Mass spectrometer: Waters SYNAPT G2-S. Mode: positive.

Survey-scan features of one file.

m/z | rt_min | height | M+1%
972.893 | 17.54 | 3.9e4 | 68
619.601 | 17.54 | 3.0e4 | 42
993.824 | 17.54 | 1.7e4 | -
908.863 | 17.59 | 6.4e5 | 57
607.565 | 17.59 | 2.6e5 | 39
913.817 | 17.59 | 2.5e5 | 56
929.792 | 17.59 | 2.0e5 | 61
635.596 | 17.59 | 1.8e5 | 39
687.627 | 17.59 | 3.3e4 | 46
934.879 | 17.64 | 1.1e6 | 58
960.893 | 17.64 | 4.2e5 | 62
939.834 | 17.64 | 3.5e5 | 60
955.807 | 17.64 | 3.1e5 | 57
661.612 | 17.64 | 2.2e5 | 43
965.849 | 17.64 | 1.4e5 | 61
981.823 | 17.64 | 1.3e5 | 62
986.909 | 17.64 | 7.5e4 | 64
1007.838 | 17.64 | 2.8e4 | -
991.865 | 17.64 | 2.7e4 | -
425.399 | 17.64 | 2.5e4 | -
922.878 | 17.69 | 4.4e5 | 57
649.612 | 17.69 | 2.3e5 | 40
927.833 | 17.69 | 1.7e5 | 58
943.808 | 17.69 | 1.5e5 | 56
948.893 | 17.74 | 7.0e5 | 60
677.643 | 17.74 | 3.5e5 | -
974.910 | 17.74 | 2.5e5 | 62
953.849 | 17.74 | 2.5e5 | 60
969.823 | 17.74 | 2.2e5 | 59
703.658 | 17.74 | 1.0e5 | 47
995.838 | 17.74 | 8.2e4 | 64
979.864 | 17.74 | 7.9e4 | 72
676.631 | 17.74 | 6.4e4 | -
1000.925 | 17.74 | 3.8e4 | -
679.650 | 17.74 | 3.1e4 | -
439.414 | 17.74 | 1.8e4 | -
715.659 | 17.79 | 2.4e4 | -
962.909 | 17.84 | 7.9e5 | 60
663.628 | 17.84 | 7.1e5 | 38
936.893 | 17.84 | 7.0e5 | 56
988.925 | 17.84 | 2.8e5 | 64
967.864 | 17.84 | 2.6e5 | 58
941.849 | 17.84 | 2.5e5 | 57
983.838 | 17.84 | 2.4e5 | 60
689.642 | 17.84 | 2.4e5 | 42
957.822 | 17.84 | 2.1e5 | 57
993.879 | 17.84 | 9.2e4 | 63
1009.854 | 17.84 | 9.1e4 | -
1014.940 | 17.84 | 5.3e4 | -
950.909 | 17.92 | 4.8e5 | 58
976.925 | 17.92 | 4.1e5 | 64
955.864 | 17.92 | 1.6e5 | 62
678.646 | 17.92 | 1.5e5 | -
971.838 | 17.92 | 1.5e5 | 59
981.880 | 17.92 | 1.4e5 | 61
997.855 | 17.97 | 1.3e5 | 67
1002.941 | 17.97 | 1.2e5 | 66
1023.871 | 17.97 | 4.3e4 | -
1007.896 | 17.97 | 4.3e4 | -
1028.957 | 17.97 | 3.0e4 | -
964.926 | 18.02 | 2.6e5 | 62
969.879 | 18.02 | 9.7e4 | 64
985.855 | 18.02 | 9.5e4 | 62
1068.988 | 18.02 | 3.8e4 | -
743.690 | 18.02 | 2.4e4 | 55
990.942 | 18.07 | 3.5e5 | 63
691.658 | 18.07 | 3.2e5 | 43
1016.957 | 18.07 | 1.3e5 | 67
1011.870 | 18.07 | 1.2e5 | 64
995.896 | 18.07 | 1.1e5 | 66
717.674 | 18.07 | 1.1e5 | 47
1042.971 | 18.07 | 5.1e4 | 71
1021.912 | 18.07 | 5.0e4 | 66
1037.886 | 18.07 | 4.6e4 | -
978.940 | 18.12 | 1.8e5 | 66
1004.956 | 18.12 | 1.5e5 | 68
705.675 | 18.12 | 1.3e5 | 47
1030.972 | 18.12 | 7.1e4 | -
983.895 | 18.12 | 6.8e4 | 68
999.869 | 18.12 | 6.5e4 | -
1009.912 | 18.12 | 5.6e4 | -
1025.886 | 18.12 | 5.2e4 | -
731.690 | 18.12 | 4.7e4 | 47
733.705 | 18.17 | 3.9e4 | 47
759.722 | 18.17 | 2.7e4 | -
1018.971 | 18.22 | 1.1e5 | 68
992.953 | 18.22 | 1.0e5 | 65
1044.988 | 18.22 | 9.3e4 | -
745.706 | 18.22 | 6.1e4 | 50
1071.004 | 18.22 | 5.3e4 | -
1013.881 | 18.22 | 3.7e4 | -
1065.917 | 18.22 | 3.5e4 | -
771.721 | 18.22 | 3.0e4 | 54
1097.018 | 18.22 | 2.7e4 | -
719.689 | 18.27 | 1.0e5 | 48
1023.926 | 18.27 | 4.3e4 | 67
997.911 | 18.27 | 4.2e4 | 65
1039.901 | 18.27 | 4.1e4 | -
747.719 | 18.27 | 3.6e4 | -
799.751 | 18.27 | 2.1e4 | 65
